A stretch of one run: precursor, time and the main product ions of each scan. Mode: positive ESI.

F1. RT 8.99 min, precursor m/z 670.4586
121.014 20
137.010 22
171.012 18
346.800 20
621.426 17
670.457 999

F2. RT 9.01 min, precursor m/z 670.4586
117.091 14
121.014 11
313.206 13
334.785 12
352.807 14
354.793 13
369.809 13
389.252 16
447.302 13
505.336 10
563.385 12
626.582 15
670.459 999

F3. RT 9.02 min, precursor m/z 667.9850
117.090 497
121.014 999
153.005 671
171.016 680
284.816 370
389.256 380
391.304 676
563.384 539
643.592 732

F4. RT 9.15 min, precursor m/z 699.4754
391.306 68
643.610 56
699.481 999

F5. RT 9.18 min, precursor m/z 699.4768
137.009 23
233.176 17
699.476 999

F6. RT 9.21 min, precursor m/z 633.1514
149.047 13
223.064 36
224.065 36
225.046 34
266.998 14
269.002 19
281.051 17
283.050 19
285.013 24
287.012 37
299.063 14
301.059 19
355.070 36
356.070 57
357.068 110
358.069 44
359.020 16
360.046 14
361.025 16
371.104 23
373.098 15
431.092 19
633.151 999

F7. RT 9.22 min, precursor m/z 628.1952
137.008 68
149.045 70
167.055 62
207.036 75
223.064 653
224.064 108
225.045 254
267.000 245
281.051 222
285.012 409
286.009 120
287.006 55
297.083 81
299.062 396
300.064 119
301.063 92
341.014 93
355.070 999
356.071 382
357.070 237
359.028 224
360.033 72
361.030 60
371.100 156
372.099 92
373.092 58
429.088 84
625.034 84

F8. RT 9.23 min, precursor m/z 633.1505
73.047 30
223.065 66
225.055 59
266.999 29
281.052 21
282.053 20
285.009 46
287.011 64
299.064 80
300.063 20
301.064 35
355.067 57
356.067 92
357.068 125
358.071 34
359.063 19
361.026 23
373.099 36
431.086 27
633.152 999

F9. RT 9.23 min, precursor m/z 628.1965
73.048 97
147.066 87
149.045 64
171.012 77
207.034 81
223.065 427
224.064 113
225.044 316
266.999 167
281.052 230
282.055 109
285.010 521
286.012 82
297.084 105
299.063 491
300.061 70
301.061 62
341.018 69
342.018 59
355.071 999
356.070 380
357.063 164
359.029 251
371.101 184
372.105 97
373.077 65
429.087 81
625.033 105

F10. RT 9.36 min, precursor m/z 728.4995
389.246 36
728.500 999

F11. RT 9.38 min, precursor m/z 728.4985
184.888 24
284.810 25
685.426 21
728.500 999

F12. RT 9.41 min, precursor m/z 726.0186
447.289 999

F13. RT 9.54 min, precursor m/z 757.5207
284.816 79
757.520 999

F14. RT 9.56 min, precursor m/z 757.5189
282.823 29
284.818 23
615.578 21
757.521 999

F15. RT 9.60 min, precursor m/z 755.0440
302.819 909
546.638 932
563.378 943
615.585 999
621.423 898

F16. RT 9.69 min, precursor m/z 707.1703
73.050 14
223.066 34
224.065 16
267.001 15
281.054 12
283.055 13
285.013 32
286.006 24
287.008 27
299.065 65
300.061 18
301.061 20
342.016 16
343.019 29
355.069 52
356.073 50
357.070 79
358.066 15
359.036 16
361.026 48
362.025 12
371.097 20
372.102 24
373.100 21
429.094 12
430.088 17
431.081 16
707.168 999

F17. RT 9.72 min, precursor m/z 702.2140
147.063 81
149.046 83
167.056 80
207.033 80
223.063 374
224.065 110
225.043 208
226.047 69
266.997 131
281.055 225
282.052 159
285.009 277
286.011 87
297.080 82
299.059 364
301.063 71
341.018 251
355.071 999
356.070 370
357.070 189
359.025 375
360.024 70
361.027 111
371.098 164
372.104 100
429.089 140
430.093 74
445.116 95

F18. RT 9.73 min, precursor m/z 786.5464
184.073 82
190.898 62
284.816 150
786.541 999

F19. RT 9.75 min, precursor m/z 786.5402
184.073 54
284.812 37
786.541 999

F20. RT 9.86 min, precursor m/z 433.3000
164.986 298
165.986 60
179.002 999
180.002 124
180.982 278
182.994 74
194.995 531
195.994 68
196.976 164
197.013 440
198.991 259
199.991 80
210.989 246
213.007 442
214.988 243
215.984 75
229.002 433
230.000 231
230.998 79
232.999 95
247.014 66
249.080 89
264.093 53
265.074 64
267.093 130
268.090 54
283.085 53
433.299 139

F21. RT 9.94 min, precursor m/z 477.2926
121.015 44
137.008 54
147.117 94
171.013 45
251.048 75
253.043 999
254.049 161
271.053 96
307.108 101
309.103 702
310.108 139
365.168 435
366.175 88
367.176 65
461.264 69

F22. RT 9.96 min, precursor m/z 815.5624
284.810 33
621.417 39
815.562 999

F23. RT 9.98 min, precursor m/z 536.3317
253.042 369
281.294 264
282.280 999
283.284 235
299.307 190
300.308 59
309.107 365
310.108 52
318.791 82
365.169 489
366.172 59
383.177 44
408.785 45
421.228 73
426.799 44
499.277 125

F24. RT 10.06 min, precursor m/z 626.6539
190.901 42
289.942 42
312.943 42
331.951 49
393.970 62
394.975 74
477.006 61
477.997 58
478.997 63
479.992 48
540.009 56
541.010 195
542.009 120
559.027 41
560.024 65
623.033 999
624.035 705
625.035 116

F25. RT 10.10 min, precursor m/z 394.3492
134.096 215
322.252 73
323.257 59
394.349 999

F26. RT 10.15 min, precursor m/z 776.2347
149.046 71
223.064 297
224.066 70
225.045 78
266.999 57
281.051 184
282.051 48
283.049 45
285.011 182
286.012 80
297.083 92
299.063 256
300.065 91
341.017 180
355.070 999
356.071 335
357.069 197
359.030 309
360.030 97
361.029 42
371.102 301
372.103 96
373.101 78
415.039 57
429.089 312
430.090 110
431.089 63
445.117 88

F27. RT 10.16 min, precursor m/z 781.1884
149.045 37
167.055 28
207.032 25
223.065 101
224.067 36
225.061 35
281.051 57
283.047 41
285.011 64
287.010 35
299.065 110
300.062 93
301.059 78
341.018 33
343.017 42
355.071 274
356.070 165
357.068 190
358.068 45
359.029 76
360.031 49
361.027 76
371.101 70
372.103 41
373.100 57
430.095 39
431.089 50
781.189 999

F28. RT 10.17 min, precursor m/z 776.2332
73.047 115
149.046 86
223.064 323
224.064 74
225.043 115
267.000 102
281.054 118
282.054 56
285.009 265
297.083 75
299.062 391
300.062 119
301.060 66
341.016 161
343.016 60
355.071 999
356.072 273
357.069 155
359.030 352
360.030 131
361.026 63
371.102 278
372.100 90
373.096 58
429.088 181
430.090 105
431.089 65
445.120 76

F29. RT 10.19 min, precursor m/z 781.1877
147.067 45
223.063 125
224.066 54
225.055 49
267.000 46
268.999 76
281.051 91
282.053 44
285.008 63
287.010 49
299.063 114
300.065 45
301.060 93
341.018 39
342.032 41
344.024 39
355.068 222
356.070 100
357.068 196
358.063 39
359.029 167
360.030 96
361.042 60
371.100 41
372.100 50
373.099 60
431.087 50
781.189 999

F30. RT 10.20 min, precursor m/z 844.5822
783.190 72
844.580 999

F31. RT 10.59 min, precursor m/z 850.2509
149.047 76
167.056 64
223.063 270
224.066 42
225.043 62
267.000 62
281.051 194
282.052 60
285.010 200
286.011 41
297.083 88
299.062 309
300.061 94
341.020 195
355.071 999
356.070 396
357.069 220
359.029 336
360.028 62
361.026 94
371.102 419
372.102 179
373.100 72
429.087 245
430.091 128
445.119 123
446.121 49

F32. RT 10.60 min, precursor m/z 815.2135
73.046 153
147.066 76
149.045 220
167.053 92
207.032 46
221.082 202
225.045 77
239.093 221
240.098 56
281.052 229
282.055 77
285.010 303
295.109 65
299.062 533
300.064 140
301.061 93
341.017 76
344.977 105
355.070 999
356.070 284
357.069 243
358.075 53
359.029 131
360.029 89
400.986 89
415.038 230
416.040 114
418.995 95

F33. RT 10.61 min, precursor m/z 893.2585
73.049 66
149.047 91
167.059 69
221.086 136
223.063 126
225.042 88
239.096 102
281.050 192
285.010 119
299.062 268
301.059 67
341.015 87
355.070 999
356.069 302
357.070 184
359.028 264
360.032 72
371.101 230
372.099 64
389.254 103
415.035 135
429.094 180
430.079 84
431.087 68
445.123 146
447.293 59
737.502 67
795.549 59

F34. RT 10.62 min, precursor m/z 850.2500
73.048 61
149.045 60
223.062 163
225.041 102
239.095 47
267.000 82
268.998 47
281.051 104
285.012 200
297.083 53
299.061 319
300.063 85
341.018 175
355.070 999
356.071 313
357.068 221
358.073 50
359.029 279
360.029 117
361.027 54
371.104 278
372.102 65
373.098 98
415.040 53
429.092 209
430.083 74
431.081 49
445.123 82

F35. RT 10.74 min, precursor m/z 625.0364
477.990 52
540.007 118
558.018 44
622.029 999
623.032 175

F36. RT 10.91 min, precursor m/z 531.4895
115.963 44
285.814 39
307.110 41
316.796 64
318.790 147
319.799 44
336.805 87
361.796 59
363.170 59
363.790 164
379.797 56
381.803 60
408.785 128
419.236 49
426.795 62
489.808 37
531.486 999

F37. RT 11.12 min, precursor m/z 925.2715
223.064 182
225.046 42
266.998 52
281.051 126
285.012 147
297.082 93
299.061 351
300.063 91
341.019 148
342.016 65
355.070 857
356.070 294
357.070 133
358.064 59
359.027 314
360.029 107
361.028 61
371.101 394
372.102 131
373.096 137
415.030 44
429.089 300
430.086 134
431.087 70
445.119 120
446.120 56
922.007 999
923.020 234

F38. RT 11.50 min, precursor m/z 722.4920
439.201 82
495.268 437
496.270 114
551.328 421
552.337 168
607.390 426
608.393 180
663.456 282
664.461 133
685.438 999
686.440 423

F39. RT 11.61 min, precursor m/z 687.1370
371.752 24
389.250 27
447.294 26
685.438 492
687.136 999

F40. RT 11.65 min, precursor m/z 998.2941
221.086 60
223.062 132
225.046 47
281.053 140
285.009 79
286.011 62
299.062 405
300.063 91
341.019 247
355.070 999
356.071 238
357.067 201
359.031 286
360.026 147
361.031 53
371.103 461
372.101 119
373.099 134
415.039 61
416.037 59
429.090 315
430.089 117
431.090 74
445.120 142
446.118 78
447.123 59
503.104 87
504.107 86

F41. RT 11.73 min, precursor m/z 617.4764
119.953 43
248.980 55
268.988 41
269.938 68
309.952 46
329.967 47
331.955 154
349.969 43
351.961 81
353.951 54
354.942 62
393.966 123
395.967 40
413.973 139
415.972 112
455.990 186
457.993 53
475.993 193
477.991 366
478.974 54
540.007 999
558.015 341
559.519 969
560.520 491
561.520 65
615.581 110

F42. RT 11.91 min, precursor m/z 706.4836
438.295 21
554.392 23
706.483 999

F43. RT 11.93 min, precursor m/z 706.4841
438.291 28
438.779 18
467.309 23
467.804 16
525.341 19
588.744 17
621.412 19
706.486 999

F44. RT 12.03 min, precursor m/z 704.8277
525.343 986
690.473 999

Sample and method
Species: Acinonyx jubatus
Acquired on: maXis
Health: healthy
Treatment: original diet (Special Beef)
Material: feces
Method: C18 positive ESI maXis
Title: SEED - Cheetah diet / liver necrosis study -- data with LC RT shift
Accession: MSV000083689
